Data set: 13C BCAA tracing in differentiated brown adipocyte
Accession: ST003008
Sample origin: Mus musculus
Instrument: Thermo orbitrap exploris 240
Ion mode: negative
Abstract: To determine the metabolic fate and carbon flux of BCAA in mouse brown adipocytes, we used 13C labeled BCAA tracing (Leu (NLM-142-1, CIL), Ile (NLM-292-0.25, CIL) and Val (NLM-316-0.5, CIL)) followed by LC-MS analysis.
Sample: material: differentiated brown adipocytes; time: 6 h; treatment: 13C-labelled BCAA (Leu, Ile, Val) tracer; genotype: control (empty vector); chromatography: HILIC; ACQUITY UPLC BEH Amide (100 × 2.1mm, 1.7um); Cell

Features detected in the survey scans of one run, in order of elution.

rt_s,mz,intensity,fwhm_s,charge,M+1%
127,199.098,8.8e4,19,-,-
127,408.879,7.5e4,15,-,-
127,116.935,7.3e4,9,-,-
127,99.020,7.1e4,22,-,-
128,72.993,6.7e5,17,-,-
128,151.057,3.9e5,13,-,-
128,137.046,3.7e5,15,-,-
128,414.887,2.7e5,14,1,26
128,121.089,1.7e5,15,-,-
128,170.046,1.4e5,9,-,-
128,114.936,1.3e5,9,-,-
128,223.046,1.1e5,15,-,-
128,84.009,9.7e4,25,-,-
128,126.031,8.8e4,16,-,-
128,151.069,8.5e4,22,-,-
128,556.857,8.4e4,10,-,-
128,187.061,8.0e4,14,-,-
129,202.074,4.7e5,7,-,-
129,365.117,3.7e5,18,1,23
129,199.171,2.3e5,20,-,-
129,270.935,2.0e5,14,-,-
129,103.004,1.7e5,15,-,-
129,234.098,1.7e5,13,-,-
129,474.854,1.3e5,13,-,-
129,336.910,1.3e5,14,-,-
129,231.087,1.3e5,8,-,-
129,207.005,1.1e5,26,-,-
129,294.120,1.1e5,14,-,-
129,373.296,1.1e5,14,-,-
129,213.186,7.8e4,16,-,-
129,249.052,7.7e4,16,-,-
129,150.049,7.7e4,23,-,-
129,153.065,5.6e5,18,-,-
129,151.065,4.0e5,19,-,-
129,355.088,2.9e5,15,-,-
129,330.902,2.0e5,16,-,-
129,197.057,1.9e5,20,-,-
129,255.961,1.8e5,15,-,-
129,145.087,1.8e5,24,-,-
129,237.007,1.5e5,14,-,-
129,238.093,1.4e5,14,-,-
129,156.001,1.3e5,55,-,-
129,145.014,8.7e4,26,-,-
129,269.249,8.7e4,17,-,-
129,151.072,8.2e4,9,-,-
129,352.938,8.0e4,15,-,-
129,234.008,8.0e4,8,-,-
129,238.065,7.8e4,16,-,-
130,151.066,2.3e5,15,-,-
130,161.046,2.2e5,16,-,-
130,166.062,2.0e5,18,-,-
130,107.050,1.8e5,35,-,-
130,88.040,1.4e5,14,-,-
130,197.012,1.1e5,10,-,-
130,200.002,8.8e4,11,-,-
130,185.082,7.2e4,33,-,-
131,157.123,3.6e5,24,-,-
131,227.202,3.6e5,19,1,17
131,234.922,2.4e5,18,-,-
131,319.011,2.3e5,15,-,-
131,327.130,1.6e5,16,-,-
131,315.927,1.6e5,16,-,-
131,338.964,1.5e5,5,-,-
131,103.040,1.3e5,20,-,-
131,212.971,1.2e5,17,-,-
131,474.965,1.2e5,17,-,-
131,206.021,1.1e5,46,-,-
131,98.025,1.1e5,26,-,-
131,316.982,1.0e5,21,-,-
131,180.030,8.1e4,33,-,-
131,301.000,8.0e4,15,-,-
131,143.108,7.7e4,13,-,-
132,151.058,3.8e5,3,-,-
132,256.961,3.5e5,11,-,-
132,214.049,2.2e5,5,-,-
132,227.129,1.0e5,20,-,-
132,305.023,9.0e4,15,-,-
132,169.027,8.9e4,3,-,-
132,391.073,8.9e4,11,-,-
132,163.061,8.5e4,12,-,-
132,277.033,7.5e4,23,-,-
132,205.029,7.0e4,21,-,-
133,295.104,2.8e5,16,-,-
133,228.028,1.8e5,23,-,-
133,309.071,1.7e5,14,-,-
133,293.946,1.1e5,18,-,-
133,184.062,9.8e4,15,-,-
133,208.935,9.1e4,12,-,-
133,273.073,8.3e4,12,-,-
133,339.094,7.0e4,12,-,-
134,116.973,2.6e5,19,-,-
134,264.048,2.2e5,13,-,-
135,306.131,4.2e5,13,1,13
135,235.974,9.6e4,25,-,-
135,266.045,7.7e4,12,-,-
135,202.084,6.9e5,23,-,-
135,253.000,4.7e5,7,-,-
135,288.092,2.5e5,15,-,-
135,96.960,1.6e5,9,-,-
135,122.979,8.3e4,13,-,-
136,171.997,3.2e5,7,-,-
136,195.014,1.2e5,8,-,-
137,255.975,6.8e5,9,-,-
137,228.956,2.2e5,7,-,-
137,364.983,1.3e5,5,-,-
137,118.970,7.8e4,19,-,-
137,282.086,7.0e4,11,-,-
138,191.013,5.2e5,11,-,-
138,340.952,1.2e5,9,-,-
138,271.949,9.4e4,9,-,-
138,198.980,8.5e4,6,-,-
138,202.093,8.3e4,11,-,-
138,399.071,7.7e4,7,-,-
139,265.041,6.2e5,14,-,-
139,264.013,1.2e5,23,-,-
140,235.082,4.5e5,16,-,-
140,407.110,1.1e5,11,-,-
140,351.220,7.3e4,19,-,-
141,325.151,4.8e5,17,1,17
141,180.038,3.5e5,38,-,-
141,261.038,2.8e5,20,-,-
141,143.991,2.6e5,19,1,12
141,298.078,1.9e5,13,-,-
141,328.125,1.9e5,14,-,-
141,349.104,1.8e5,10,1,19
141,182.989,1.8e5,65,-,-
141,357.082,1.4e5,17,-,-
141,212.041,1.4e5,9,-,-
141,245.114,1.2e5,17,-,-
141,236.994,1.2e5,18,-,-
141,351.050,7.2e4,11,-,-
141,273.056,7.0e4,13,-,-
142,113.991,3.2e5,17,-,-
142,185.022,3.1e5,10,-,-
142,87.045,2.3e5,4,-,-
142,271.059,1.7e5,15,-,-
143,101.024,5.6e5,46,-,-
143,179.989,5.5e5,30,-,-
143,301.106,1.9e5,16,-,-
143,187.019,1.1e5,9,-,-
143,163.040,1.7e5,25,-,-
144,203.033,4.8e5,16,1,9
144,255.047,2.4e5,28,-,-
144,151.058,1.2e5,8,-,-
144,178.988,8.9e4,15,-,-
146,219.990,2.9e5,11,-,-
146,299.077,2.5e5,18,-,-
146,241.060,8.2e4,13,-,-
147,143.071,1.4e5,16,-,-
147,268.079,7.4e4,14,-,-
148,94.981,6.3e5,11,-,-
148,206.007,1.1e5,15,-,-
148,180.034,6.7e5,11,1,8
148,182.040,3.5e5,10,-,-
148,211.028,1.6e5,14,-,-
148,193.072,1.3e5,10,-,-
148,181.000,1.2e5,36,-,-
148,268.021,1.1e5,11,-,-
148,227.093,9.3e4,23,-,-
148,167.997,9.1e4,9,-,-
149,166.015,1.3e5,45,-,-
149,134.046,1.1e5,12,-,-
149,181.018,9.1e4,11,-,-
150,171.986,5.1e5,3,-,-
151,113.991,3.6e5,32,-,-
151,225.098,2.1e5,12,-,-
151,97.041,1.0e5,12,-,-
151,135.066,7.9e4,9,-,-
152,253.093,1.9e5,13,-,-
152,251.015,7.8e4,6,-,-
152,242.176,7.5e5,9,1,16
152,90.018,1.7e5,4,-,-
152,229.049,8.8e4,14,-,-
153,231.028,1.7e5,13,-,-
153,202.066,1.5e5,8,-,-
153,80.965,1.4e5,24,-,-
154,279.029,3.8e5,71,-,-
154,509.289,3.0e5,26,-,-
154,401.240,2.0e5,16,-,-
155,165.019,6.5e5,14,1,10
155,207.953,2.2e5,39,-,-
155,86.988,1.0e5,19,-,-
155,87.024,1.0e5,10,-,-
155,86.994,9.6e4,7,-,-
155,130.014,9.0e4,24,-,-
155,332.895,8.2e4,11,-,-
155,279.072,7.4e4,7,-,-
156,165.056,6.0e5,8,-,-
156,180.034,3.7e5,4,-,-
156,280.068,3.0e5,15,-,-
156,289.033,2.6e5,9,-,-
156,231.944,2.6e5,54,-,-
156,162.940,1.6e5,58,-,-
156,270.089,1.4e5,20,-,-
156,124.984,1.3e5,56,-,-
156,316.921,1.3e5,28,-,-
156,202.061,1.1e5,8,-,-
156,364.963,8.4e4,10,-,-
156,356.171,7.1e4,32,-,-
157,203.074,6.1e5,6,-,-
